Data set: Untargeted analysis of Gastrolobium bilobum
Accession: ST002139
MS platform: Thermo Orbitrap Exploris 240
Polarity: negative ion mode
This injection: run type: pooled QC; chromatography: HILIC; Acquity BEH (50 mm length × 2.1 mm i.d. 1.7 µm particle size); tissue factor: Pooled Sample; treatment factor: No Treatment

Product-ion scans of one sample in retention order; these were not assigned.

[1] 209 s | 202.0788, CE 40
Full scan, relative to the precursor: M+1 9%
70.299 32
91.196 25
105.061 30
112.632 30
171.395 30
202.079 999

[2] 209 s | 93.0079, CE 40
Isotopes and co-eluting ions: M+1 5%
44.998 819
47.002 999
65.015 62

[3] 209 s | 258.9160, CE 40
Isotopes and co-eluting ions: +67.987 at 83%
58.959 56
102.949 306
146.939 269
190.929 127
191.023 54
191.056 145
202.054 31
202.079 999
203.084 157

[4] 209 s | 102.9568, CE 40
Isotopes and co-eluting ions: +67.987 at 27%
44.998 815
54.995 315
57.035 314
59.014 450
102.957 999

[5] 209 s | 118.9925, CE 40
45.059 253
61.989 450
118.993 999

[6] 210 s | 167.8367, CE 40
53.256 44
92.319 52
96.249 46
99.955 39
132.868 999
167.837 260

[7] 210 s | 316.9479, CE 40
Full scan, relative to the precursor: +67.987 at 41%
61.988 119
92.920 78
112.986 722
114.950 37
136.910 124
180.898 85
180.973 49
202.079 999
202.103 36
203.083 147
204.931 35
248.922 47

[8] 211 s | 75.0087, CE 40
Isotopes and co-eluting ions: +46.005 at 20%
75.009 999

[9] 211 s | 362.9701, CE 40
114.950 81
118.993 65
128.929 56
136.965 35
143.141 39
158.940 51
168.990 162
202.079 999
202.103 39
202.930 61
203.082 159
300.876 40
306.887 50
318.980 209

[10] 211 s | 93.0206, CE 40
44.998 797
47.002 999
56.043 38
66.010 49
93.021 294

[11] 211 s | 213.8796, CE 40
177.903 999
202.079 811
203.083 126
213.880 72

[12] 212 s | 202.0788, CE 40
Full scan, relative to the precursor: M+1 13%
114.950 59
117.929 73
167.110 37
168.889 39
202.079 999

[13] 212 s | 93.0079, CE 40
44.998 913
46.002 47
47.002 999

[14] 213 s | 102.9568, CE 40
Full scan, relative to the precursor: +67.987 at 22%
44.998 506
59.014 564
102.957 999

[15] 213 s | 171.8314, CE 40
73.881 40
83.931 141
99.926 40
127.957 192
134.866 999
136.863 915
171.832 633

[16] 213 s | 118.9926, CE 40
66.010 355
81.074 339
93.020 374
118.993 999

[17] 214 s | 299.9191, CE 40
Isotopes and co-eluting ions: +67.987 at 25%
61.989 85
68.996 75
112.986 267
129.937 75
146.967 38
153.885 37
175.942 114
187.942 217
202.079 999
203.083 141
227.058 70
231.932 171
243.931 32
255.929 40

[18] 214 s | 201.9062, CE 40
52.070 38
61.988 124
64.046 39
69.935 33
116.929 999
152.915 36
164.836 67

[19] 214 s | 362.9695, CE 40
84.939 50
114.949 146
118.993 70
128.929 99
158.940 134
168.989 188
202.054 39
202.079 999
202.929 167
203.083 158
300.875 86
306.885 68
318.978 165
344.861 39

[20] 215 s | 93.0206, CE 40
44.998 904
47.002 999
65.015 55
93.020 304

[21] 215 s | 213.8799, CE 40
177.883 41
177.903 999
202.079 514
203.083 73
213.880 54

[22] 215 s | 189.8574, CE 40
61.988 495
79.989 46
143.866 999
161.876 126
189.859 258

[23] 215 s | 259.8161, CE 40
82.980 35
97.103 41
116.929 51
202.079 999
203.083 158
221.842 748
223.840 479
227.057 74
259.818 57

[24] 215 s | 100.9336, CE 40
61.988 820
83.931 999
98.981 581

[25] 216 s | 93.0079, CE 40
40.948 45
44.998 638
46.002 54
47.002 999
65.015 99
66.010 90

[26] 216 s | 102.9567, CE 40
44.998 675
59.014 472
102.957 999

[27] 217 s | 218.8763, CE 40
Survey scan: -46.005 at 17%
61.988 814
126.890 34
131.902 35
150.074 34
172.884 328
174.864 52
189.002 36
202.079 999
203.083 121
218.877 294

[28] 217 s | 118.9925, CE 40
44.526 385
51.400 333
80.692 334
81.432 326
105.195 443
109.858 314
118.993 999

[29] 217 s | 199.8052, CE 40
61.988 296
69.922 56
99.926 70
108.900 65
114.934 72
125.902 66
138.897 81
162.839 921
164.836 758
199.805 999

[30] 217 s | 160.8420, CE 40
55.928 73
116.929 158
145.028 85
160.842 999
